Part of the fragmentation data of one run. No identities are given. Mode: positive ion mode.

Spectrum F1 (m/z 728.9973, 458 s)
- >50%: 729.0002
- 10-50%: 725.5146; 387.2430
- <10%: 726.6035; 725.5657; 698.4595; 664.9270; 611.3848; 483.3694; 471.2519; 470.2415; 451.2424; 429.2417; 366.2866; 227.1263; 197.1249; 151.1494; 133.1035

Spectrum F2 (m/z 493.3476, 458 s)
- >50%: 493.3500
- 10-50%: 491.3683; 491.3319; 490.3620; 455.1715; 405.3011; 392.2408; 389.4104; 351.3260; 337.1701; 322.2299; 295.1938; 151.1089; 109.0594; 105.0679; 89.9722
- <10%: 438.8887; 252.1747

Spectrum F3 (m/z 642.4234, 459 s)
- >50%: 642.4250
- <10%: 640.4528; 640.4156; 639.7377; 639.4297; 638.4476; 584.3787; 477.3148; 441.6720; 421.3760; 348.2298; 320.1541; 318.1828; 317.1709; 308.2532; 306.1654; 301.1364; 219.1472

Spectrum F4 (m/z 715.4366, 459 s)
- >50%: 715.4464; 233.0767
- 10-50%: 713.4858; 713.4433; 531.3658; 528.3466; 527.3253; 460.2026; 459.5265; 459.1956; 449.3107; 417.2155; 402.2299; 401.2339; 305.3066; 289.1002; 273.1083; 245.1261

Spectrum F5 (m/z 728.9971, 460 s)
- >50%: 729.0004
- <10%: 726.6924; 726.4930; 725.5809; 725.5085; 707.4834; 643.1019; 642.4232; 469.2595; 432.3093; 401.2361; 391.2178; 376.2255; 227.1260; 225.1249; 165.0582; 163.0588; 150.8758

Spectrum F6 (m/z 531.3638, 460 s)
- >50%: 531.3659
- 10-50%: 529.3693; 487.0812; 486.3267; 415.2253; 358.4060; 331.3353; 320.2165; 277.1401; 255.2345; 249.0802; 233.1118; 226.9516; 193.1114; 177.0961; 163.1071; 123.1122; 84.0011

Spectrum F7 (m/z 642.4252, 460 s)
- >50%: 642.4238
- 10-50%: 317.1718
- <10%: 640.4477; 639.4608; 639.4381; 586.4081; 584.3826; 576.3939; 486.3667; 477.3208; 383.2421; 347.2052; 320.1457; 315.1586; 243.1161; 239.2366; 227.1259; 153.0946

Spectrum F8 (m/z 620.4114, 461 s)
- >50%: 620.4119
- 10-50%: 617.4365
- <10%: 618.4308; 617.0138; 616.4594; 603.4219; 532.3655; 463.3508; 433.3787; 415.2857; 405.3001; 363.1807; 361.1913; 347.2213; 222.0892; 207.1040; 179.1070; 125.1017

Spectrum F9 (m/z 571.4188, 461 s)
- >50%: 571.4203
- 10-50%: 569.3867; 568.3851; 550.4470; 363.2754; 345.2027; 318.1670; 317.1674; 289.0977; 287.1484; 264.2851; 217.0770; 215.0689; 185.0349; 175.1119; 173.1332; 147.0824; 95.0868

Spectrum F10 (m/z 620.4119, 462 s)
- >50%: 620.4138
- 10-50%: 618.4489; 617.4415
- <10%: 618.4125; 463.3936; 450.3440; 415.2742; 398.3833; 363.1840; 361.2033; 347.2127; 347.1502; 346.2356; 335.1895; 317.1770; 249.1060; 197.0725; 123.0420

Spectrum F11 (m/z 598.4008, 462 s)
- >50%: 598.4004
- <10%: 596.8630; 596.4513; 596.4088; 595.4203; 538.0154; 533.3713; 427.3482; 419.2761; 409.3445; 401.2249; 388.2431; 378.7377; 329.2353; 287.1227; 170.0833; 157.0893; 125.0958

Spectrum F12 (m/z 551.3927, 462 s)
- >50%: 551.3915; 549.3768
- 10-50%: 494.0988; 481.3546; 341.3039; 297.2276; 211.0945; 209.0790
- <10%: 491.3356; 483.4948; 268.2670; 249.1437; 223.0626; 197.1395; 169.0475; 140.0802; 139.1755; 135.1282

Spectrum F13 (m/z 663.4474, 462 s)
- >50%: 663.4503
- 10-50%: 661.4572; 503.3335; 477.3474; 407.2035; 361.2362; 219.1360; 211.0936; 209.0807; 133.1009
- <10%: 661.3660; 660.4855; 659.4407; 504.3443; 449.3203; 408.2167; 351.2241; 153.0456

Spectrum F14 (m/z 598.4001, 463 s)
- >50%: 598.3987
- <10%: 596.4358; 596.3837; 595.4201; 570.8912; 563.6410; 561.3909; 533.3872; 533.3716; 431.3368; 411.3577; 333.1667; 321.6709; 275.1574; 261.1431; 205.0063; 177.1151; 129.9863

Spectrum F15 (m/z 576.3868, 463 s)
- >50%: 576.3846
- 10-50%: 574.3698; 573.3768
- <10%: 574.4143; 573.5146; 524.6543; 507.3622; 477.3566; 367.3404; 321.1742; 317.1796; 299.1582; 233.1074; 233.0752; 215.0722; 211.0550; 183.1116; 165.9028

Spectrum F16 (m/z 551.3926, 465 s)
- >50%: 551.3932
- 10-50%: 549.3793
- <10%: 548.4119; 535.7018; 516.9977; 516.5547; 494.7570; 419.3123; 415.2745; 391.8715; 341.3058; 294.1566; 247.1292; 212.0935; 211.1443; 210.0851; 155.0675; 145.1068

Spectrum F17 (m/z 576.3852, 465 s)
- >50%: 576.3858
- 10-50%: 574.3795; 573.3773
- <10%: 573.3213; 534.4047; 495.1419; 365.1313; 345.2198; 321.1690; 319.1888; 318.1734; 317.1761; 261.1427; 259.8012; 149.1371; 119.0891; 115.0435; 111.1147

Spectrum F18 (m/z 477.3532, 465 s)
- >50%: 477.3569
- 10-50%: 365.1985; 153.0560; 135.0461
- <10%: 469.0172; 446.6766; 417.2933; 252.1183; 243.1193; 236.1245; 221.1154; 219.2623; 219.1122; 193.0950; 172.0649; 171.0596; 109.0658; 93.0712

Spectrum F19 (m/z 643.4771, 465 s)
- >50%: 317.1725
- 10-50%: 641.5381; 641.4484; 640.8959; 640.3976; 483.3661; 455.3689; 387.2384; 369.2244; 347.2253; 319.1893; 318.1753; 313.2714; 227.1303; 171.1029; 167.1060; 153.0910; 125.0975

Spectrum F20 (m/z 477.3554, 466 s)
- >50%: 477.3527
- 10-50%: 475.3498; 474.4199; 440.3107; 411.7640; 393.9837; 365.1938; 297.2131; 283.2099; 252.1432; 235.1304; 231.1408; 216.2513; 203.0430; 161.0918; 153.0575; 151.9941; 125.0643

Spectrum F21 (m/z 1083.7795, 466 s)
- >50%: 1083.7799
- <10%: 1081.7347; 898.5697; 815.5549; 683.4688; 669.3964; 589.4002; 551.4053; 471.3065; 340.1051; 333.1664; 317.1742; 301.2204; 269.2018; 233.0706; 231.0955; 226.9542; 109.1010

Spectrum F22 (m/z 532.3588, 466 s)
- >50%: 532.3575
- <10%: 530.4579; 530.3906; 530.3206; 530.2885; 516.3661; 515.3630; 492.3576; 491.3475; 474.3073; 463.3418; 394.3114; 351.1138; 279.1818; 265.0483; 261.7629; 251.1273; 177.0934

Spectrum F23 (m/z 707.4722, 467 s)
- >50%: 707.4724
- 10-50%: 705.4937; 705.4511; 521.3618; 519.3698; 506.3527; 505.3516; 452.2434; 451.2262; 365.1332; 225.1106; 211.0926
- <10%: 705.8316; 705.6857; 461.3357; 227.1450; 226.9426; 185.1182

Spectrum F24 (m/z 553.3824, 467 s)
- >50%: 553.3824
- <10%: 551.3897; 551.0363; 550.6325; 550.3759; 550.3254; 541.1040; 493.7703; 493.3771; 489.3857; 485.3401; 483.3410; 478.3346; 470.5382; 467.3775; 427.4333; 391.2806; 111.0035

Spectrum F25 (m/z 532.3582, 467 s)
- >50%: 532.3588
- <10%: 530.3879; 530.3557; 529.4066; 529.3537; 495.2960; 463.3235; 435.7533; 416.2875; 388.2812; 375.2116; 329.2464; 305.1725; 279.1617; 275.1185; 245.0668; 239.1264; 200.1040

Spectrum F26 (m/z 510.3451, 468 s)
- >50%: 510.3453
- 10-50%: 508.3588; 467.3486
- <10%: 508.5853; 507.4055; 507.3639; 468.3518; 443.3147; 441.3272; 436.9788; 404.4927; 391.1272; 378.2066; 339.6577; 286.0614; 225.1201; 207.0940; 179.9442

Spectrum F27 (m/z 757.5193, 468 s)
- >50%: 757.5153; 365.1353
- 10-50%: 755.5152; 754.5470; 754.4615; 503.3124; 366.1416
- <10%: 755.8364; 753.5790; 688.4580; 657.3960; 426.3322; 419.2394; 363.1726; 306.1479; 279.1551; 184.0744; 172.1090

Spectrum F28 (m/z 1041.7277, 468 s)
- >50%: 1041.7311
- 10-50%: 1039.7159; 1039.6604; 1038.7330; 1038.6619; 621.4431; 575.4144; 574.4273; 573.4073; 533.3891; 505.2632; 501.2726; 498.9064; 489.3412; 430.9095; 317.1787; 226.9475; 185.1942

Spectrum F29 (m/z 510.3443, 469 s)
- >50%: 510.3448
- 10-50%: 468.3495; 467.3477
- <10%: 508.3515; 508.1005; 507.4373; 507.3597; 469.3571; 415.8287; 343.3284; 317.1313; 303.2216; 223.1241; 145.1026; 119.0814; 109.0988; 107.1078; 81.0135

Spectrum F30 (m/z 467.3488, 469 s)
- >50%: 467.3476
- 10-50%: 119.0793
- <10%: 443.1557; 425.3387; 424.3591; 417.3061; 405.9293; 383.4411; 375.1304; 303.2186; 237.1224; 226.9573; 215.1733; 198.9521; 179.0036; 172.1114; 123.0481; 110.0584

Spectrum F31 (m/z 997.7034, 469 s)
- >50%: 997.7009
- 10-50%: 995.6652; 715.4590; 535.3883; 534.3868; 533.3807; 531.3665; 489.3536; 233.1142
- <10%: 994.6436; 701.4315; 529.3524; 503.8110; 490.3644; 429.3013; 417.2614; 332.6501; 255.0645

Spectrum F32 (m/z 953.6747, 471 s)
- >50%: 953.6714; 489.3560; 233.1147
- 10-50%: 951.6573; 951.6198; 950.6146; 949.6619; 589.4062; 517.3995; 491.3676; 490.3631; 487.3726; 483.3895; 477.3557; 234.1200
- <10%: 647.4104; 492.3647; 466.3722

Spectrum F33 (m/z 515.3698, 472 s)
- >50%: 233.1165
- 10-50%: 515.3745; 261.1471; 234.1169
- <10%: 352.2136; 336.7941; 275.1197; 271.2119; 263.1222; 262.1514; 235.1243; 226.1643; 199.1430; 197.0719; 169.8675; 127.0664; 105.0760; 72.0395

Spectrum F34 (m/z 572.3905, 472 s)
- >50%: 572.3960
- 10-50%: 512.3703; 461.2779; 460.2619; 400.2493; 375.2346; 348.1477; 345.2768; 321.1834; 319.1821; 319.1553; 317.1696; 315.1530; 303.1629; 275.1296; 248.1266; 202.1244; 127.8881

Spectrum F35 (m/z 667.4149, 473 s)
- >50%: 599.4277
- 10-50%: 665.4867; 664.4862; 664.4423; 663.4776; 622.4165; 621.4088; 601.4305; 600.4307; 412.1996; 392.2251; 353.2208; 177.0139
- <10%: 663.6973; 616.8893; 496.3540; 407.2849; 147.0002

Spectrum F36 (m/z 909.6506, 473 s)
- >50%: 909.6474
- 10-50%: 907.6274; 907.5887; 906.6318; 906.5765; 905.6132; 489.3452; 447.3425; 421.2360; 363.1704; 233.1191; 129.9885
- <10%: 572.3980; 527.3172; 405.2248; 371.2278; 149.0869; 63.9429

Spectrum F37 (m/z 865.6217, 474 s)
- >50%: 865.6232
- <10%: 863.5770; 862.5717; 861.6363; 813.1827; 747.5102; 718.4984; 707.4595; 652.4140; 593.3859; 549.3207; 507.3618; 465.3677; 357.1609; 347.1825; 323.1481; 317.7020; 160.0863

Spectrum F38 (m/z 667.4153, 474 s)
- >50%: 599.4287
- 10-50%: 665.4900; 664.4570; 663.5113; 647.4380; 621.3961; 601.4236; 600.4340; 548.6235; 345.1883
- <10%: 621.4290; 461.3868; 415.1936; 369.2479; 247.1788; 233.1981; 129.0693; 109.0989

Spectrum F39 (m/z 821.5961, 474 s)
- >50%: 821.5954
- <10%: 819.5756; 818.5853; 817.6345; 817.5635; 561.4174; 478.3911; 403.3177; 353.2184; 351.2143; 335.2086; 335.1176; 293.1373; 289.1167; 222.1215; 196.7901; 123.0041; 95.9515

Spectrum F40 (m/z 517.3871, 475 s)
- >50%: 261.1470
- 10-50%: 517.3831; 262.1482
- <10%: 515.3732; 514.4159; 449.3084; 321.2213; 263.2131; 263.1537; 237.7849; 237.1384; 234.1180; 233.1154; 179.1452; 145.1017; 137.0954; 105.0707; 99.8631

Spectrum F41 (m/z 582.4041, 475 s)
- >50%: 582.4030
- <10%: 580.3732; 579.4078; 579.3651; 552.2310; 539.4689; 518.3734; 517.4200; 517.4071; 517.3765; 515.3726; 443.3122; 333.1844; 330.1349; 261.1489; 215.0923; 209.1093; 95.0868

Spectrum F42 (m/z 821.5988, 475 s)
- >50%: 821.5977
- 10-50%: 819.5621; 818.5399
- <10%: 818.5881; 802.5246; 757.0235; 728.5147; 648.4561; 631.9466; 573.4153; 564.3389; 519.3807; 508.3868; 366.1411; 365.2011; 363.1771; 327.2295; 128.1134

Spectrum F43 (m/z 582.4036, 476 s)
- >50%: 582.4036
- <10%: 580.4104; 579.4254; 579.2925; 571.0516; 547.8974; 517.3925; 494.7166; 455.4265; 443.3105; 411.2518; 331.1603; 329.1377; 289.1811; 261.1528; 233.1106; 157.9922; 141.0937

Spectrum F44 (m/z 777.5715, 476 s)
- >50%: 777.5680
- 10-50%: 775.5290
- <10%: 774.5426; 774.4803; 773.5281; 751.4775; 634.4304; 575.3936; 538.6647; 520.2999; 519.3044; 485.3011; 475.3343; 401.2240; 299.2186; 210.0244; 180.0403; 176.9929

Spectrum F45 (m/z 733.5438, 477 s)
- >50%: 733.5441
- <10%: 731.5122; 731.4724; 718.2748; 665.4910; 491.3767; 477.3504; 419.2412; 418.7134; 407.3173; 391.2454; 363.1788; 307.1418; 280.8589; 275.1463; 233.1259; 201.1688; 184.9022

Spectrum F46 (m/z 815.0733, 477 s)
- >50%: 815.0726
- 10-50%: 813.5341; 812.5689; 811.5630; 811.5506
- <10%: 778.5273; 745.5174; 659.4935; 593.4443; 589.4116; 504.3414; 390.1880; 350.2759; 270.9862; 248.9673; 226.9502; 158.9662; 76.0345

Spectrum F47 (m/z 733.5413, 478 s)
- >50%: 733.5411
- <10%: 731.5093; 730.5129; 517.6840; 475.2534; 451.2304; 404.2285; 401.2176; 377.2518; 355.1320; 307.1890; 283.8290; 279.1483; 268.1585; 267.1641; 249.1359; 244.0746; 226.9507

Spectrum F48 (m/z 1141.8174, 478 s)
- >50%: 1141.8152
- 10-50%: 226.9511
- <10%: 1137.7333; 701.4619; 681.4577; 650.4269; 647.4426; 635.4290; 633.4313; 551.4167; 517.3856; 457.3355; 374.1529; 350.0188; 235.1365; 227.9651; 159.0036; 130.1422

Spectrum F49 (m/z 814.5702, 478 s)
- >50%: 814.5698
- <10%: 813.0576; 812.5840; 812.5300; 811.7302; 811.5859; 811.5388; 810.5374; 795.5468; 772.5007; 679.5742; 654.6064; 535.3831; 533.3804; 503.3380; 377.2016; 226.9507; 129.9908

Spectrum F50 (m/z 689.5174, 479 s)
- >50%: 689.5165
- <10%: 687.9810; 687.4818; 686.4479; 668.4500; 661.4352; 520.2983; 378.2415; 377.2174; 361.2326; 345.1884; 307.1509; 291.1490; 289.1438; 267.1198; 252.9143; 249.1053; 123.0438

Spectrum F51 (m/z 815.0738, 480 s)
- >50%: 815.0707
- <10%: 813.5569; 812.8823; 812.5357; 811.5602; 786.5326; 783.5121; 727.4759; 699.4904; 548.3582; 533.3776; 529.3273; 487.2436; 307.1439; 277.1808; 226.9533; 200.9488; 158.9601

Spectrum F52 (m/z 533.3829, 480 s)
- >50%: 533.3813
- 10-50%: 249.1068
- <10%: 531.4010; 531.3635; 524.9996; 520.4531; 408.2252; 359.2200; 289.1366; 282.2740; 280.1583; 279.6973; 279.1533; 252.1119; 250.1172; 231.1108; 219.0969; 159.1118

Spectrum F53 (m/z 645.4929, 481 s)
- >50%: 645.4909
- 10-50%: 643.4732
- <10%: 642.4219; 514.1439; 456.2463; 387.2235; 377.1985; 319.1837; 316.1615; 313.9988; 293.1921; 273.1217; 261.1523; 251.1218; 233.0769; 210.1110; 209.0861; 128.0661

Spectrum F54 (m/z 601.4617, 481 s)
- >50%: 601.4645
- 10-50%: 345.2039
- <10%: 599.4366; 599.3831; 590.7932; 580.3992; 535.4002; 533.3931; 533.3734; 533.3659; 411.3651; 350.2353; 346.2092; 333.1526; 317.1725; 276.8611; 191.0666; 185.8933

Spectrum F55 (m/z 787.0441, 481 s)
- >50%: 787.0373
- 10-50%: 784.5355; 783.5400; 485.2808; 226.9450
- <10%: 783.1987; 752.0687; 589.5372; 555.5253; 515.3304; 506.2433; 403.2464; 391.2064; 388.2504; 273.1184; 245.2384; 244.2212; 195.0036

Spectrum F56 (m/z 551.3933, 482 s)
- >50%: 551.3908
- 10-50%: 549.4106; 313.2701; 239.1257
- <10%: 549.4854; 548.3886; 491.4675; 365.3480; 297.1588; 293.1651; 264.0979; 211.0981; 206.1294; 177.1414; 168.0637; 156.9795; 149.0935; 147.0825

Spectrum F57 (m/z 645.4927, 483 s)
- >50%: 645.4831; 643.4570
- 10-50%: 605.4758; 578.3893; 523.3474; 393.2239; 390.2869; 387.2222; 378.9387; 363.2106; 347.2155; 345.1998; 307.1863; 305.1543; 267.0956; 263.1293; 209.0747; 183.0603

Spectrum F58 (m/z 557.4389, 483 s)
- >50%: 557.4380
- 10-50%: 301.1402
- <10%: 554.2878; 547.5342; 493.3683; 491.3763; 428.3218; 409.0205; 390.2468; 317.1753; 310.2989; 308.7805; 302.1432; 266.9585; 245.2352; 145.8981; 105.0699; 53.9136

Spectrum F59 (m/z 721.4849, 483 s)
- >50%: 721.4861
- 10-50%: 719.5067; 718.4938; 534.3853; 533.3802; 437.2141; 433.2001; 211.0929
- <10%: 719.3969; 717.4741; 511.4018; 435.2370; 418.2291; 409.2418; 279.1584; 235.1117; 189.1126; 98.1041

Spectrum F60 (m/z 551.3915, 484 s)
- >50%: 551.3923
- 10-50%: 549.5089; 549.4058; 548.3952; 313.2629; 295.1488; 239.1231; 61.9206
- <10%: 397.1277; 381.3184; 346.8824; 335.2487; 302.2289; 273.1673; 271.1498; 265.1680; 129.9881; 125.8767

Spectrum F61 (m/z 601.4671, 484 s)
- >50%: 601.4628; 345.2029
- 10-50%: 599.9514; 599.4441; 598.4359; 535.3875; 533.3777; 490.3517; 444.3170; 347.2133; 346.2140; 317.1828; 250.1484; 193.1223; 189.1662; 141.0558; 135.1185; 122.0993

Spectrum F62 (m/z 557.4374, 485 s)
- >50%: 557.4366
- 10-50%: 555.4235; 554.3975; 514.4037; 490.3816; 422.2640; 415.3410; 332.1748; 305.1635; 302.1812; 301.1321; 277.1515; 276.1757; 276.0501; 247.1252; 215.2052; 137.0576; 129.0193

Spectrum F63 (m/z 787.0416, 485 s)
- >50%: 787.0342; 785.5366
- 10-50%: 784.5317; 783.6013; 783.5451; 730.5073; 654.4154; 619.7166; 489.3649; 475.3591; 447.2677; 416.3475; 366.1335; 365.1347; 362.9153; 267.1789; 226.9585; 184.0713

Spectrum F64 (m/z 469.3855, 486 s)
- >50%: 469.3870
- <10%: 467.3085; 466.2774; 464.2957; 424.5070; 391.8510; 385.9922; 362.1198; 356.3495; 345.1180; 322.1407; 309.1299; 301.2131; 269.1593; 268.1619; 254.2885; 199.1038; 65.9460

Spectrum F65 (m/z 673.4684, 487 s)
- >50%: 673.4628; 417.2236; 317.1724
- 10-50%: 419.2338; 418.2345; 261.1494
- <10%: 670.4718; 653.4485; 603.4466; 561.4294; 518.3993; 415.2163; 391.2434; 348.2206; 347.2190; 319.1817; 279.1517; 265.9702

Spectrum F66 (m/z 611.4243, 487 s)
- >50%: 611.4245
- <10%: 609.7499; 609.4227; 609.0891; 608.9161; 608.7519; 608.4643; 591.0074; 581.6835; 428.7997; 359.1846; 329.2358; 263.7067; 259.1359; 245.1387; 211.0979; 177.0830; 129.9860

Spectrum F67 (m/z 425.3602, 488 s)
- >50%: 425.3595
- 10-50%: 411.3590; 410.1880; 399.9904; 275.8726; 271.2156; 253.1972; 201.1286; 183.1183; 175.1137; 159.1179; 157.1014; 155.0805; 149.1006; 131.0892; 121.1009; 109.1468; 109.1032

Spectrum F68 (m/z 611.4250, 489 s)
- >50%: 611.4246
- <10%: 609.7504; 609.5125; 609.4236; 609.0877; 608.7520; 608.4694; 608.4204; 605.8521; 503.9461; 477.3615; 477.2833; 443.3123; 411.3640; 392.9861; 333.1686; 317.1746; 101.0669

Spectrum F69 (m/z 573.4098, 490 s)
- >50%: 317.1709
- 10-50%: 573.4077; 318.1728
- <10%: 571.4470; 571.3892; 337.0956; 319.1811; 316.1543; 315.1565; 306.1848; 302.7982; 291.1499; 249.1377; 179.0917; 167.1112; 114.8658; 109.0651; 48.0764

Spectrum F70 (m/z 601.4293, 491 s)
- >50%: 345.2048; 317.1699
- 10-50%: 599.5085; 599.4288; 598.5726; 598.4429; 582.3951; 411.3545; 346.2024; 334.1643; 333.1628; 318.1706; 261.1400; 233.0732; 197.0766; 179.0748; 144.1588; 137.1340

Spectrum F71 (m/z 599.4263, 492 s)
- >50%: 599.4221; 317.1696
- 10-50%: 597.4207; 597.3369; 596.8999; 595.8797; 573.9036; 556.4309; 431.2999; 345.2034; 333.1729; 319.1966; 318.2095; 318.1741; 299.1533; 226.9484; 186.1062; 173.1476

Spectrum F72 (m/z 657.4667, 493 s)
- >50%: 657.4680; 401.2303
- 10-50%: 655.4773; 655.4584; 654.4385; 469.3576; 467.2693; 405.2595; 403.2379; 402.2355; 400.2165; 399.2122; 347.2163; 301.1339; 233.0802; 213.1101; 202.2331; 136.0468

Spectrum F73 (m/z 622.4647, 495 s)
- >50%: 622.4634; 335.1808
- 10-50%: 620.4548; 619.4551; 549.4248; 409.1492; 376.3256; 336.1959; 334.1764; 310.1762; 309.1824; 249.1155; 217.0678; 213.0988; 207.0607; 161.1220; 158.0323; 121.1125

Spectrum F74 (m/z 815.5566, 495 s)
- >50%: 815.5644
- 10-50%: 813.5509; 812.5892
- <10%: 813.2944; 811.5628; 803.8134; 800.7662; 647.4558; 574.4043; 573.4182; 562.4166; 547.4019; 533.2614; 485.2921; 365.1306; 307.1508; 226.9548; 207.1008

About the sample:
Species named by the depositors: Homo sapiens
Acquired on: maXis
Preparation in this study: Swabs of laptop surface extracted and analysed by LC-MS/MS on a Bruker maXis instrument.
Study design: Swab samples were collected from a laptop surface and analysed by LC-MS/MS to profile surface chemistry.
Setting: laptop surface
Material: laptop surface swab
Title: laptop v3
Tags: Laptop
MassIVE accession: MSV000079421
